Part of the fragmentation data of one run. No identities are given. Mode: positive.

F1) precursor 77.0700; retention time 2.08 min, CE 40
m/z	Abundance
54.7846	100.0
64.6480	80.6

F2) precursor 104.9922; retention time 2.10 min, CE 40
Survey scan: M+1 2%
m/z	Abundance
50.9580	55.6
64.0159	100.0

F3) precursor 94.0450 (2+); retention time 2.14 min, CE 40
m/z	Abundance
65.6453	78.3
69.5826	87.5
89.2403	100.0
106.7302	83.4
173.3989	98.0

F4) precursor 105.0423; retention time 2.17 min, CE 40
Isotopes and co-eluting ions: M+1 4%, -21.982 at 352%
m/z	Abundance
50.6973	68.0
56.3681	75.5
93.1480	100.0

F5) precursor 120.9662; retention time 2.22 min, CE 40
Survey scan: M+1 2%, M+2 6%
m/z	Abundance
56.7383	77.8
71.0954	84.2
73.5120	98.3
98.7289	94.0
110.4687	100.0

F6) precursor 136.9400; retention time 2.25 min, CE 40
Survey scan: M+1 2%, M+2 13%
m/z	Abundance
120.0165	100.0

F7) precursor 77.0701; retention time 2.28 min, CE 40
m/z	Abundance
52.1113	2.8
54.4414	2.6
54.8858	3.7
59.0597	100.0
60.0438	78.3
63.0404	2.7
77.0700	97.6

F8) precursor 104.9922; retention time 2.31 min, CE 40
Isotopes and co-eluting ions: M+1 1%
m/z	Abundance
54.2579	69.1
60.1195	79.1
65.3548	71.5
65.8251	89.8
70.8084	87.8
74.9124	78.4
82.5199	78.3
93.6516	100.0

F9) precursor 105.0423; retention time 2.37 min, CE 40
m/z	Abundance
55.5593	98.1
64.0158	94.7
78.0251	99.2
91.6509	100.0

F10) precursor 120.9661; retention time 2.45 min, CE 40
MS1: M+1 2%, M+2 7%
m/z	Abundance
60.3503	74.6
67.1399	89.1
117.2540	100.0

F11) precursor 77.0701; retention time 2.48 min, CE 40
m/z	Abundance
57.1983	2.3
59.0598	100.0
59.5634	2.5
60.0437	75.6
66.7416	2.0
77.0700	83.0

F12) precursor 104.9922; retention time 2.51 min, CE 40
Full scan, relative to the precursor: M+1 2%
m/z	Abundance
51.4774	75.3
59.0687	100.0
59.0768	90.7
62.4087	82.6
62.4981	77.5
68.2629	85.7
92.8353	85.3
99.8158	93.3

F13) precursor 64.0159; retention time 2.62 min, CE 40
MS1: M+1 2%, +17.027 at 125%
m/z	Abundance
52.9249	100.0

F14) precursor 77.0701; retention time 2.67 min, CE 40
m/z	Abundance
59.0598	100.0
60.0438	68.2
63.0418	2.1
70.2809	2.1
74.8413	2.1
77.0700	78.4

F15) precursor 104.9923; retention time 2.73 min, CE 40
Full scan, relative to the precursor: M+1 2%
m/z	Abundance
54.2003	58.3
54.2534	51.3
55.7931	53.3
58.6034	63.8
59.0684	100.0
62.3327	67.5
64.0160	78.3
73.7629	69.3
78.8009	59.9

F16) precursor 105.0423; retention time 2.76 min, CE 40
m/z	Abundance
59.0687	100.0
59.9015	88.1

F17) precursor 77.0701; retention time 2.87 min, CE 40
m/z	Abundance
59.0598	100.0
60.0438	68.8
69.0950	2.2
77.0700	81.9

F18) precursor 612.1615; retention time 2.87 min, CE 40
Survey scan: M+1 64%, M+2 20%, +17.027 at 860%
m/z	Abundance
73.0468	100.0
91.0572	20.8
207.0335	16.0
223.0631	11.5
224.0644	9.5
225.0424	45.1
226.0439	28.3
251.0020	9.8
272.9330	11.2
281.0502	31.8
282.0519	27.1
285.0096	22.4
286.0113	14.0
299.0611	35.7
300.0623	42.7

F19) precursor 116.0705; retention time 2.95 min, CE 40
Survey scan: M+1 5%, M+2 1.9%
m/z	Abundance
70.0651	100.0
116.0706	28.9

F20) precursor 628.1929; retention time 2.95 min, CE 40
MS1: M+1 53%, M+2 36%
m/z	Abundance
73.0468	100.0
91.0572	11.8
114.0733	3.1
147.0653	3.1
149.0447	10.0
167.0555	2.2
207.0320	16.7
223.0633	13.2
225.0426	26.0
265.0193	3.0
266.9988	29.2
281.0507	23.6
285.0092	31.6
299.0612	20.3
324.9857	3.0
341.0169	5.3
355.0694	4.5
359.0274	3.8

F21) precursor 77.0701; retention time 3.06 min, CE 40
m/z	Abundance
59.0598	100.0
60.0438	73.4
77.0701	92.4

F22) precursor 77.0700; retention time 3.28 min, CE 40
m/z	Abundance
59.0598	100.0
60.0438	76.3
65.0554	2.4
70.7293	2.3
72.2290	2.5
77.0700	93.3

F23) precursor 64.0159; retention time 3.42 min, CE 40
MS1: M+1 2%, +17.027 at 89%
m/z	Abundance
51.6327	82.3
52.3248	77.2
53.2664	80.2
53.4634	71.0
53.8087	77.4
55.1609	83.6
55.8959	75.0
59.3892	73.5
59.3927	73.0
59.8233	80.7
59.8805	100.0
60.7770	86.7
60.9561	75.1
61.9977	90.2

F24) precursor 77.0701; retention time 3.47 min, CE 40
m/z	Abundance
59.0598	100.0
60.0438	74.0
77.0700	92.4

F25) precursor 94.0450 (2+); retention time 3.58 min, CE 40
m/z	Abundance
50.5161	6.9
53.0187	6.9
59.5215	7.4
62.0240	100.0
67.0216	5.9
71.0291	94.8
75.3697	6.5
82.0137	10.9
82.5374	12.3
88.7800	6.5
89.7209	6.5
108.0211	6.8
132.4728	7.0
156.3804	6.3
180.0714	7.2

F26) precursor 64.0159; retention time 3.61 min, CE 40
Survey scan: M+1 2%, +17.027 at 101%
m/z	Abundance
51.4126	100.0
54.3106	83.1

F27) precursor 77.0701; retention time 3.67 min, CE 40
m/z	Abundance
59.0227	2.5
59.0598	95.8
60.0438	85.9
62.4391	2.7
66.3603	2.5
77.0700	100.0

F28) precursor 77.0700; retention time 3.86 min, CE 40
m/z	Abundance
55.5839	2.4
57.1788	2.3
59.0597	100.0
60.0437	64.4
63.7463	2.1
71.9271	2.2
77.0700	79.2

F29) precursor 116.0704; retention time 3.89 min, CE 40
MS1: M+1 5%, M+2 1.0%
m/z	Abundance
70.0651	100.0
116.0706	27.6

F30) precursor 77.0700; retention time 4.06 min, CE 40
m/z	Abundance
59.0598	100.0
60.0438	72.0
77.0700	88.6

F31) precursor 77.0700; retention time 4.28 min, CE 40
m/z	Abundance
59.0597	100.0
60.0437	81.8
77.0700	86.4

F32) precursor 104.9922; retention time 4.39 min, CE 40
m/z	Abundance
59.0687	63.6
61.9812	80.1
92.9156	100.0
97.0744	75.2

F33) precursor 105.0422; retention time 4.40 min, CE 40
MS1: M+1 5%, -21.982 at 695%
m/z	Abundance
59.0686	100.0
64.0159	52.3
70.0645	28.1
73.8989	26.1
77.0381	31.3
88.0662	57.0

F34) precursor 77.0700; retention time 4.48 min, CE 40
m/z	Abundance
58.6831	10.3
58.9790	9.3
59.0598	100.0
60.0437	69.0
68.9345	9.1
77.0700	82.5

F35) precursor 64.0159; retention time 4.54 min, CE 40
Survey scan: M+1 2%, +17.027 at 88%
m/z	Abundance
58.9457	100.0

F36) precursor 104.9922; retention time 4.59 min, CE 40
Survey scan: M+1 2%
m/z	Abundance
52.9962	25.9
54.0049	25.2
59.0684	100.0
64.0158	52.7
79.0539	27.7
87.0819	63.6
88.0664	62.7

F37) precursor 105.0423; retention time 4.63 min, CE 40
m/z	Abundance
58.8998	65.5
59.0685	100.0
64.0158	86.1

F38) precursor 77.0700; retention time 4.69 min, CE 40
m/z	Abundance
59.0597	84.7
60.0438	65.8
63.5260	8.9
73.0349	8.5
77.0701	100.0

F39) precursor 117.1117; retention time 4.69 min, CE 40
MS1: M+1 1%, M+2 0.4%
m/z	Abundance
70.0652	5.9
71.0685	19.5
72.0628	2.5
72.0807	4.0
74.0785	83.1
76.0666	3.0
87.0819	6.0
89.0975	14.1
100.0852	3.2
101.0850	12.4
115.0960	30.2
117.1117	100.0

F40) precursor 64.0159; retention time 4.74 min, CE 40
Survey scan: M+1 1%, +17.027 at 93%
m/z	Abundance
50.1128	100.0

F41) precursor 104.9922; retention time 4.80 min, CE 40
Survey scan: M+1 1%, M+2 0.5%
m/z	Abundance
59.0683	79.8
64.0159	100.0
88.0663	61.2
88.8603	47.2

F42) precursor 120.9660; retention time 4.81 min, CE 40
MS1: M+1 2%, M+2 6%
m/z	Abundance
65.9237	77.9
74.8895	95.5
109.1131	100.0

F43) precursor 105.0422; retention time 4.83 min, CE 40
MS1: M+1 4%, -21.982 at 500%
m/z	Abundance
64.0159	100.0
76.6473	81.5
97.1519	87.2
102.9081	82.3

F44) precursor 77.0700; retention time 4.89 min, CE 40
m/z	Abundance
59.0598	100.0
60.0438	68.1
77.0700	91.2

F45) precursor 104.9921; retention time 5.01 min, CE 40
m/z	Abundance
57.0690	75.2
59.0684	76.2
88.0659	100.0

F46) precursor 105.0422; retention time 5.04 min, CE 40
m/z	Abundance
50.2858	90.0
50.5841	86.0
62.6101	96.1
86.1019	100.0

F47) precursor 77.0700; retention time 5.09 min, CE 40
m/z	Abundance
59.0597	100.0
60.0437	60.7
64.5549	6.0
77.0701	73.5

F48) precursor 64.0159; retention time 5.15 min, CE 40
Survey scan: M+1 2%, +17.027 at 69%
m/z	Abundance
50.0910	89.2
56.1048	100.0
56.8892	78.8
59.7059	95.2

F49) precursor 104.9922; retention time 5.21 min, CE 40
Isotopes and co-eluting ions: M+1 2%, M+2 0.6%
m/z	Abundance
59.0686	100.0
64.0159	73.2
87.0909	46.0
88.0661	58.3

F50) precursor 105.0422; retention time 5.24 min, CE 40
m/z	Abundance
56.2475	76.9
57.2086	73.9
77.0708	91.5
85.8576	89.5
87.0820	100.0

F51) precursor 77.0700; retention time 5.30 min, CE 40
m/z	Abundance
59.0598	100.0
60.0438	71.1
77.0700	70.5

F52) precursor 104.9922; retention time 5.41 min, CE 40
m/z	Abundance
59.0686	75.4
64.0156	100.0
87.0902	89.4
88.0662	96.8

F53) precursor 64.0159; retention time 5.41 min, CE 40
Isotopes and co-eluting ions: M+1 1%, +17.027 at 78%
m/z	Abundance
50.9443	69.9
50.9468	100.0
51.8217	79.3
52.1803	88.4
52.4266	87.0
52.9223	90.3
53.3822	84.5
54.6410	82.4
55.0848	70.5
55.3021	80.6
58.7186	89.7
59.3896	90.6
59.7233	84.0
59.8817	78.0
61.2271	95.7
61.3318	82.5

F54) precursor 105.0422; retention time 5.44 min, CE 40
m/z	Abundance
75.6684	83.4
86.1066	91.6
92.6456	82.0
94.9417	100.0
100.5838	72.1
102.0038	77.6

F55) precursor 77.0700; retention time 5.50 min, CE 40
m/z	Abundance
59.0598	100.0
60.0438	82.9
77.0700	80.0

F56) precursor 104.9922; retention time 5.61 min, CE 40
m/z	Abundance
60.0911	74.3
65.0906	100.0
67.9177	87.6
91.9201	84.8

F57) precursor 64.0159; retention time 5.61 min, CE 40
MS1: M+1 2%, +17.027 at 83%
m/z	Abundance
50.7458	78.9
55.9924	82.0
58.4224	100.0
58.6507	85.8
61.4778	98.3

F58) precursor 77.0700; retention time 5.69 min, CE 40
m/z	Abundance
59.0598	100.0
60.0438	78.4
77.0700	84.9

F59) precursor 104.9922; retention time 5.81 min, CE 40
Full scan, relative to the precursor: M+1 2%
m/z	Abundance
59.0686	100.0
64.0159	88.2
87.0820	70.4
88.0660	82.0
95.8593	61.5

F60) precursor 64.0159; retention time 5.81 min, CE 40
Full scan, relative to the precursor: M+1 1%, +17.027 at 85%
m/z	Abundance
52.2483	100.0

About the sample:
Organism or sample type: Mus musculus
Mass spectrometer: Thermo Q Exactive Orbitrap
Preparation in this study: Organoids washed in PBS, flash-frozen; extracted with 80% methanol and freeze-thaw, speedvac dried, resuspended in 80% acetonitrile; HILIC (XBridge BEH Amide) Q Exactive Orbitrap, polarity switching, m/z 60-900, data-dependent MS2.
Treatment: none (no isotopic labeling)
Strain: Rx-GFP knock-in EB5 embryonic stem cell line
Extract: 80% methanol
Material: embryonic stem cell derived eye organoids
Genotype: wild type
Data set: Natural abundance of isotopic metabolite detection in mouse eye orgnaoids.
